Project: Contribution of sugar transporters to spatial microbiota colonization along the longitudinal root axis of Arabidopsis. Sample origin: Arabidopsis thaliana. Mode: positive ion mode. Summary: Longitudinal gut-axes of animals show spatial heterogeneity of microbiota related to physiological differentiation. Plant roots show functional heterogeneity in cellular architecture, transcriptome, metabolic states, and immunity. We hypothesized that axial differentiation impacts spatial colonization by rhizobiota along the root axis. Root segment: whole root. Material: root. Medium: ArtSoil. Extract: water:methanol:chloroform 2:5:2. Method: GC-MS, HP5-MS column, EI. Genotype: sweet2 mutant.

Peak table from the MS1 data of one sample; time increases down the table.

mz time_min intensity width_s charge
103.0 18.24 7.1e3 3 -
205.1 18.24 7.0e3 3 -
401.0 18.24 3.0e3 2 1
369.1 18.24 2.6e3 2 -
191.1 18.25 1.2e4 2 1
331.1 18.25 8.0e3 2 -
307.1 18.25 4.5e3 2 1
259.1 18.25 4.2e3 2 -
206.1 18.25 2.4e3 2 -
189.0 18.25 2.4e3 3 -
169.0 18.25 1.7e3 2 -
319.1 18.25 4.6e3 2 1
218.1 18.25 3.8e3 3 -
421.2 18.25 3.7e3 2 1
332.1 18.25 3.2e3 2 -
262.1 18.25 3.2e3 2 -
305.1 18.25 3.0e3 2 -
97.0 18.25 2.3e3 6 -
219.0 18.25 2.1e3 3 -
333.1 18.25 1.7e3 2 -
204.1 18.26 7.1e3 3 -
387.1 18.26 1.8e3 2 1
299.0 18.27 3.2e3 2 1
145.0 18.36 1.9e3 2 -
117.0 18.37 5.8e3 3 -
369.3 18.37 3.6e3 2 1
132.0 18.37 3.3e3 3 -
146.1 18.37 2.6e3 1 -
404.1 18.38 2.6e3 2 1
205.0 18.41 2.9e3 3 -
331.1 18.41 2.3e3 2 -
319.1 18.41 2.1e3 2 -
262.0 18.41 1.8e3 2 -
307.1 18.42 2.0e3 2 1
307.1 18.46 1.5e3 2 -
204.1 18.48 5.6e3 3 -
182.0 18.48 2.3e3 2 -
361.1 18.48 1.7e3 2 -
169.0 18.52 2.1e3 4 -
270.0 18.52 2.1e3 2 -
263.0 18.52 1.9e3 2 1
271.0 18.52 1.7e3 2 -
197.0 18.52 4.0e3 2 1
331.1 18.52 3.2e3 2 -
233.1 18.52 2.3e3 2 -
173.0 18.52 1.5e3 2 -
389.1 18.55 3.4e3 2 -
255.0 18.55 1.6e3 4 -
315.1 18.55 1.2e4 2 1
343.1 18.55 1.7e3 2 -
345.1 18.55 1.5e3 1 -
246.0 18.55 1.5e3 2 -
299.0 18.56 1.1e4 2 1
387.1 18.56 6.1e3 2 1
305.1 18.56 1.8e3 2 -
129.0 18.59 4.9e3 4 -
201.0 18.59 1.8e3 2 -
91.1 18.60 7.7e3 2 -
194.0 18.60 2.0e3 2 -
221.0 18.63 2.9e3 2 1
361.1 18.64 2.2e3 2 1
204.1 18.65 7.9e3 2 -
205.0 18.65 2.6e3 2 -
218.0 18.66 3.6e3 3 -
129.0 18.71 4.8e3 2 -
85.1 18.72 3.5e3 2 -
201.0 18.72 3.0e3 2 -
96.9 18.73 2.0e3 16 -
205.1 18.77 3.3e3 2 -
430.2 18.77 4.6e3 2 1
520.2 18.77 2.4e3 2 1
360.1 18.78 3.8e3 2 -
245.0 18.78 1.7e3 2 -
361.1 18.78 1.7e3 2 -
96.9 18.91 1.7e3 5 -
204.1 18.95 1.3e4 2 -
361.1 18.95 6.6e3 2 1
169.0 18.96 1.6e3 2 -
166.0 18.96 2.3e3 2 -
189.0 19.01 3.4e3 4 -
289.1 19.01 3.4e3 2 1
259.1 19.01 3.2e3 2 1
129.0 19.01 7.0e3 3 -
130.0 19.01 5.8e3 3 -
407.1 19.01 3.2e3 2 1
215.0 19.01 2.6e3 2 1
171.0 19.01 1.7e3 3 -
243.1 19.01 2.7e3 2 -
305.1 19.01 1.6e3 3 -
203.1 19.02 1.7e3 3 -
366.1 19.03 1.7e3 2 1
117.0 19.04 9.7e3 5 1
191.0 19.04 8.4e3 5 1
231.1 19.04 3.9e3 3 -
143.0 19.04 2.9e3 3 -
155.0 19.04 2.6e3 3 -
232.0 19.04 2.2e3 2 -
97.0 19.04 2.0e3 16 -
273.1 19.04 1.1e4 2 1
363.2 19.04 9.4e3 2 1
319.1 19.04 4.6e3 2 -
245.1 19.04 3.9e3 3 1
157.0 19.04 3.9e3 3 -
257.1 19.04 3.2e3 2 1
183.0 19.04 3.1e3 2 -
229.1 19.04 3.0e3 3 -
247.0 19.04 2.0e3 2 1
320.1 19.04 1.9e3 2 -
159.0 19.04 1.6e3 4 -
83.0 19.04 1.5e3 4 -
383.3 19.04 4.7e3 1 1
161.0 19.06 2.1e3 2 -
116.0 19.06 2.6e3 2 -
172.1 19.10 8.5e3 2 1
169.1 19.10 5.3e3 2 -
84.0 19.10 2.4e3 2 -
100.0 19.10 2.4e3 2 -
331.0 19.10 2.3e3 2 -
156.0 19.10 1.7e3 2 -
170.0 19.10 1.5e3 2 -
271.1 19.11 4.5e3 2 1
243.1 19.11 3.9e3 2 1
200.1 19.11 3.7e3 2 -
319.1 19.11 3.0e3 2 1
184.0 19.11 1.9e3 2 -
289.1 19.11 2.5e3 2 -
324.9 19.12 2.1e3 2 -
267.9 19.12 1.5e3 2 -
503.1 19.13 8.3e3 2 1
295.1 19.13 7.4e3 2 -
266.9 19.13 4.3e3 2 -
369.1 19.13 3.7e3 2 -
401.0 19.13 3.1e3 2 -
326.9 19.13 3.0e3 2 1
342.0 19.13 3.0e3 2 -
296.0 19.13 2.7e3 1 -
343.0 19.13 2.3e3 2 1
297.0 19.13 2.2e3 2 1
370.1 19.13 1.7e3 2 -
145.0 19.13 1.6e3 3 -
399.0 19.13 1.5e3 2 -
341.0 19.13 6.7e3 2 -
431.1 19.13 5.4e3 2 1
415.0 19.13 3.6e3 2 -
505.1 19.13 3.3e3 2 1
265.0 19.13 2.4e3 2 1
279.0 19.13 1.9e3 2 -
416.0 19.13 1.7e3 2 -
162.9 19.13 1.6e3 3 -
128.0 19.24 3.0e3 2 -
129.0 19.24 1.3e4 2 -
206.1 19.24 9.9e3 2 -
178.0 19.24 1.9e3 2 -
205.1 19.25 4.2e3 4 -
203.0 19.25 2.0e3 2 -
175.0 19.26 2.2e3 2 -
204.1 19.26 9.1e3 3 -
361.1 19.27 3.5e3 2 -
183.1 19.28 1.6e3 2 -
219.0 19.29 2.2e3 4 -
105.0 19.32 4.9e3 2 -
202.0 19.32 1.7e3 2 -
128.0 19.32 4.6e3 2 -
130.0 19.32 4.2e3 2 -
178.1 19.32 2.6e3 2 -
192.0 19.32 2.0e3 3 -
179.0 19.32 1.7e3 3 -
165.0 19.32 1.9e3 2 -
203.0 19.33 2.3e3 2 -
71.0 19.33 3.5e3 3 -
85.0 19.33 3.0e3 3 -
371.3 19.33 5.3e3 2 1
239.1 19.33 1.5e3 2 -
91.0 19.42 8.9e3 2 -
129.1 19.42 7.7e3 2 -
206.1 19.42 6.2e3 2 -
315.0 19.45 2.0e3 10 -
267.0 19.46 1.9e3 3 -
361.1 19.46 3.0e3 2 1
254.0 19.46 1.6e3 2 -
221.0 19.51 2.9e3 2 1
70.0 19.51 2.3e3 3 -
102.0 19.51 1.7e3 2 -
218.1 19.51 1.2e4 2 -
232.1 19.51 9.0e3 2 1
142.0 19.51 2.5e3 2 -
157.0 19.51 2.4e3 2 -
158.0 19.51 2.2e3 2 -
116.0 19.51 2.0e3 3 -
258.1 19.51 1.9e3 2 -
220.1 19.51 1.6e3 2 -
241.0 19.51 1.6e3 2 -
82.0 19.51 1.5e3 3 -
246.1 19.51 1.0e4 2 1
345.2 19.51 4.9e3 1 1
219.1 19.51 4.2e3 2 -
128.0 19.51 3.7e3 2 -
373.2 19.51 3.4e3 2 -
355.1 19.51 3.1e3 2 -
273.1 19.51 3.0e3 2 1
